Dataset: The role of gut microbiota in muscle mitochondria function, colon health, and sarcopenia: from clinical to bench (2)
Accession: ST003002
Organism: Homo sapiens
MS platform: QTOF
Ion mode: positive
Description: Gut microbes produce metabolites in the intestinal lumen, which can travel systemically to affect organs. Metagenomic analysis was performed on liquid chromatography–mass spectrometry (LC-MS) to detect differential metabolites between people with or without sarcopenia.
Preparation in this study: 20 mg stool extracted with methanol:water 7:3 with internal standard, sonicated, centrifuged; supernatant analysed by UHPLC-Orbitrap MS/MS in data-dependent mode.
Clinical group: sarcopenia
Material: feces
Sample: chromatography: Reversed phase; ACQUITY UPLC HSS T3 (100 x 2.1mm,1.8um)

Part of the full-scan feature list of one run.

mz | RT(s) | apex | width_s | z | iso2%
144.0 | 60 | 7.2e3 | 2 | - | -
144.1 | 60 | 6.3e3 | 3 | - | -
193.0 | 60 | 3.2e3 | 8 | - | -
146.2 | 60 | 4.5e4 | 2 | 1 | -
59.0 | 60 | 2.9e3 | 13 | - | -
179.1 | 61 | 1.8e4 | 2 | - | -
70.1 | 61 | 3.8e3 | 4 | - | -
128.1 | 61 | 5.8e3 | 1 | - | -
168.1 | 61 | 3.4e3 | 2 | - | -
130.1 | 61 | 2.7e3 | 3 | - | -
86.1 | 62 | 2.8e5 | 3 | 1 | -
145.1 | 62 | 7.5e4 | 2 | - | -
171.1 | 62 | 6.8e3 | 3 | - | -
187.2 | 65 | 3.5e4 | 3 | 1 | -
176.1 | 65 | 4.6e3 | 5 | - | -
139.1 | 65 | 3.4e3 | 3 | - | -
145.1 | 65 | 2.4e3 | 6 | - | -
230.2 | 66 | 3.7e4 | 1 | 1 | -
173.2 | 66 | 6.8e3 | 3 | - | -
245.2 | 66 | 3.7e3 | 2 | - | -
204.1 | 67 | 8.8e3 | 2 | 1 | -
160.1 | 67 | 4.8e3 | 2 | - | -
210.1 | 67 | 2.8e3 | 3 | 1 | 24
124.0 | 67 | 3.0e4 | 2 | 1 | 4
245.2 | 67 | 1.5e4 | 2 | 1 | 9
188.1 | 67 | 7.3e3 | 2 | 1 | 11
70.1 | 67 | 5.5e3 | 3 | - | -
269.1 | 67 | 4.3e3 | 2 | 1 | -
180.1 | 67 | 3.4e3 | 3 | 1 | 14
159.1 | 67 | 3.2e3 | 2 | - | -
253.2 | 67 | 3.1e3 | 2 | 1 | -
276.2 | 67 | 3.0e3 | 2 | 1 | -
170.1 | 67 | 3.0e3 | 2 | - | -
150.1 | 67 | 2.8e3 | 3 | - | -
137.0 | 68 | 5.5e4 | 3 | 1 | -
132.1 | 68 | 2.5e4 | 2 | 1 | 3
145.1 | 68 | 2.4e4 | 2 | 1 | -
136.1 | 68 | 1.2e4 | 3 | - | -
165.1 | 68 | 4.5e3 | 11 | 1 | -
290.1 | 68 | 3.9e3 | 3 | - | -
182.1 | 68 | 3.9e3 | 3 | - | -
87.1 | 68 | 3.6e3 | 3 | - | -
112.1 | 68 | 3.4e3 | 3 | - | -
128.1 | 68 | 3.2e3 | 3 | - | -
136.1 | 68 | 2.4e3 | 3 | - | -
124.0 | 68 | 2.1e4 | 1 | 1 | 7
172.1 | 68 | 3.9e3 | 3 | - | -
188.1 | 68 | 3.7e3 | 2 | 1 | 22
253.1 | 68 | 2.6e3 | 2 | 1 | -
159.0 | 68 | 2.6e3 | 3 | - | -
145.1 | 69 | 1.7e4 | 1 | - | -
200.1 | 69 | 7.3e3 | 3 | 1 | -
159.1 | 69 | 1.8e4 | 1 | - | -
209.1 | 69 | 4.1e3 | 5 | 1 | -
215.1 | 69 | 2.6e3 | 4 | - | -
224.1 | 69 | 2.4e3 | 5 | - | -
116.1 | 70 | 3.3e3 | 3 | - | -
252.0 | 70 | 2.9e3 | 9 | - | -
153.0 | 70 | 2.2e4 | 3 | 1 | -
174.1 | 70 | 1.1e4 | 2 | - | -
125.0 | 70 | 6.7e3 | 3 | - | -
170.1 | 70 | 2.9e3 | 3 | - | -
99.0 | 71 | 2.2e4 | 3 | - | -
125.0 | 71 | 6.8e3 | 2 | - | -
97.0 | 71 | 3.4e3 | 3 | - | -
234.2 | 71 | 3.1e3 | 3 | 1 | -
159.1 | 72 | 2.1e5 | 4 | 1 | -
86.1 | 72 | 1.3e5 | 7 | 1 | -
132.1 | 72 | 7.6e4 | 3 | 1 | -
142.1 | 72 | 1.1e4 | 4 | 1 | -
214.1 | 72 | 1.0e4 | 4 | - | -
230.1 | 72 | 2.4e3 | 3 | - | -
233.1 | 73 | 3.3e3 | 3 | - | -
99.0 | 73 | 2.3e4 | 2 | - | -
194.1 | 73 | 6.3e3 | 2 | 1 | -
142.1 | 73 | 2.8e3 | 2 | - | -
218.1 | 73 | 2.7e3 | 6 | - | -
229.2 | 74 | 5.2e3 | 4 | - | -
190.1 | 75 | 3.8e3 | 3 | 1 | 11
161.0 | 75 | 2.7e3 | 4 | - | -
252.1 | 75 | 2.6e3 | 15 | - | -
174.1 | 75 | 3.8e4 | 4 | 1 | -
178.1 | 75 | 2.4e3 | 2 | - | -
218.1 | 76 | 1.4e4 | 2 | - | -
226.1 | 76 | 9.8e3 | 5 | 1 | -
203.1 | 76 | 6.5e3 | 3 | - | -
196.1 | 76 | 1.4e4 | 4 | 1 | -
184.1 | 76 | 6.5e3 | 5 | 1 | 20
264.1 | 77 | 4.4e3 | 2 | - | -
137.0 | 77 | 4.7e3 | 4 | - | -
189.0 | 77 | 4.3e3 | 3 | - | -
121.1 | 78 | 1.5e5 | 5 | 1 | -
218.1 | 78 | 2.0e4 | 3 | 1 | -
138.1 | 78 | 1.4e4 | 5 | 1 | -
264.1 | 78 | 6.1e3 | 3 | - | -
103.1 | 78 | 5.0e3 | 5 | - | -
77.0 | 78 | 4.6e3 | 6 | 1 | -
93.1 | 78 | 2.5e3 | 5 | - | -
203.1 | 78 | 2.9e3 | 3 | 1 | -
173.2 | 78 | 2.4e3 | 3 | - | -
